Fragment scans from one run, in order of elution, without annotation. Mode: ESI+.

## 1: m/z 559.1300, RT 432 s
Mass      Height %
===================
223.048   3
225.041   3
227.024   2
286.996   2
299.051   2
301.050   3
356.063   2
357.059   5
557.251   6
559.130   100

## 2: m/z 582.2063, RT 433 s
Mass      Height %
===================
109.074   15
299.051   17
476.216   21
521.252   29
522.256   16
549.249   100
550.254   80
551.258   26
553.278   33
579.261   24

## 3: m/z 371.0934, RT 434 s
Mass      Height %
===================
73.016    19
167.035   10
266.986   50
267.987   11
268.967   26
281.039   17
283.019   11
284.998   100
285.998   21
299.050   38

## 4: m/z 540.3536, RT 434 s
Mass      Height %
===================
223.048   21
284.998   17
299.051   13
355.061   39
356.062   22
357.060   13
371.094   8
537.274   100
538.277   23
540.354   23

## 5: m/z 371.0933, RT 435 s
Mass      Height %
===================
73.016    22
266.986   56
267.986   13
268.967   28
281.039   14
283.019   14
284.998   100
285.999   20
286.995   13
299.051   38

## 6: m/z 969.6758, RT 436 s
Mass      Height %
===================
133.062   1
535.269   1
969.676   100

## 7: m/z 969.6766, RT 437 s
Mass      Height %
===================
133.062   1
177.091   1
535.266   1
967.601   1
969.676   100

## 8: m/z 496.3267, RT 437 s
Mass      Height %
===================
89.031    1
109.075   1
133.062   1
166.069   1
177.092   1
457.314   1
493.317   2
494.323   1
496.326   100

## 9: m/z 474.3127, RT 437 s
Mass      Height %
===================
89.032    1
144.056   1
166.070   1
177.093   1
377.209   1
471.304   1
471.805   1
474.312   100

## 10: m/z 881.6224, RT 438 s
Mass      Height %
===================
881.623   100

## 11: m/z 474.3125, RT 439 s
Mass      Height %
===================
121.077   1
133.063   2
147.060   1
173.117   1
204.164   1
363.162   2
371.238   1
471.299   1
471.362   1
474.312   100

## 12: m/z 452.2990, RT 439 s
Mass      Height %
===================
89.031    3
105.044   4
122.074   5
133.077   2
177.091   2
408.320   3
449.288   4
449.793   4
450.321   3
452.299   100

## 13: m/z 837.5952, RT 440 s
Mass      Height %
===================
184.055   1
837.595   100

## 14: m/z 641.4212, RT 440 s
Mass      Height %
===================
109.075   61
147.058   29
149.074   51
215.126   42
551.260   56
552.266   24
596.259   100
597.260   32
638.306   99
639.308   39

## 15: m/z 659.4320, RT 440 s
Mass      Height %
===================
109.075   100
135.057   22
145.079   16
147.058   25
149.074   31
157.080   22
197.115   17
199.131   18
209.115   18
213.112   21

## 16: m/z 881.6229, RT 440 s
Mass      Height %
===================
313.263   3
437.141   1
467.370   2
468.375   1
681.413   2
682.420   1
878.535   2
879.546   1
879.592   2
881.623   100

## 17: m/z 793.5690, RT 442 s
Mass      Height %
===================
104.080   1
184.055   1
759.496   1
790.623   3
791.625   1
793.569   100

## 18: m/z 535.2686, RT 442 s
Mass      Height %
===================
223.047   4
284.998   3
355.060   5
435.250   5
447.213   5
507.272   11
508.278   4
532.356   7
532.859   4
535.268   100

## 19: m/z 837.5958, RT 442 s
Mass      Height %
===================
184.054   7
415.182   4
552.279   3
667.317   6
668.326   2
803.526   2
834.546   2
834.609   2
835.580   4
837.595   100

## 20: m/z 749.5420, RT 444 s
Mass      Height %
===================
184.055   1
187.039   3
415.183   1
589.403   1
591.460   1
715.471   2
715.978   2
716.474   1
747.509   1
749.542   100

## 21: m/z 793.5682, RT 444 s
Mass      Height %
===================
132.078   4
184.055   33
415.178   6
558.280   6
748.373   10
790.516   6
790.626   59
791.562   5
791.626   38
793.568   100

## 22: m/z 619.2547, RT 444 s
Mass      Height %
===================
393.965   13
407.419   9
413.970   10
455.983   12
475.991   13
477.986   24
540.004   63
558.014   20
617.239   100
619.254   86

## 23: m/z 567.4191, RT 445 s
Mass      Height %
===================
119.060   54
133.078   49
135.094   31
145.079   100
157.079   40
159.096   61
169.081   40
171.097   34
197.114   34
565.278   66

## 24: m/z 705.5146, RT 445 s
Mass      Height %
===================
223.048   5
299.051   5
355.062   9
429.086   4
641.494   13
642.498   5
671.446   4
671.950   4
703.177   5
705.514   100

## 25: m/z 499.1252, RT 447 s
Mass      Height %
===================
149.022   2
225.027   3
227.023   2
237.066   3
239.062   4
340.217   2
343.000   1
360.018   3
361.020   4
499.125   100

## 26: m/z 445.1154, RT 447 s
Mass      Height %
===================
73.016    44
147.043   38
149.022   76
167.036   91
225.027   91
324.977   33
341.008   83
342.987   61
359.021   100
360.022   36

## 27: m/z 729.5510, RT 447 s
Mass      Height %
===================
184.055   3
693.456   1
726.479   1
727.482   1
729.550   100

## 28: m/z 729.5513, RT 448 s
Mass      Height %
===================
184.054   3
729.551   100

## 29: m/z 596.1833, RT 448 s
Mass      Height %
===================
494.149   10
496.160   7
550.180   9
551.184   5
567.149   6
568.188   20
569.192   9
570.186   8
594.402   6
596.183   100

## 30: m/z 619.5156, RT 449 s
Mass      Height %
===================
393.963   20
455.983   20
475.988   21
477.986   37
540.004   100
545.253   42
558.015   31
573.249   16
605.275   28
617.462   14

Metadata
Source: Cyanobacteria
Mass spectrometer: maXis
Preparation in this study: Extracts and SPE fractions; UltiMate 3000 UPLC, Kinetex 1.7 um C18 column (50x2.1 mm), maXis Impact HD Q-TOF with ESI, Bruker.
This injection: method: C18 reversed phase, ESI, maXis Q-TOF
Title: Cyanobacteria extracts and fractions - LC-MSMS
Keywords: Cyanobacteria
MassIVE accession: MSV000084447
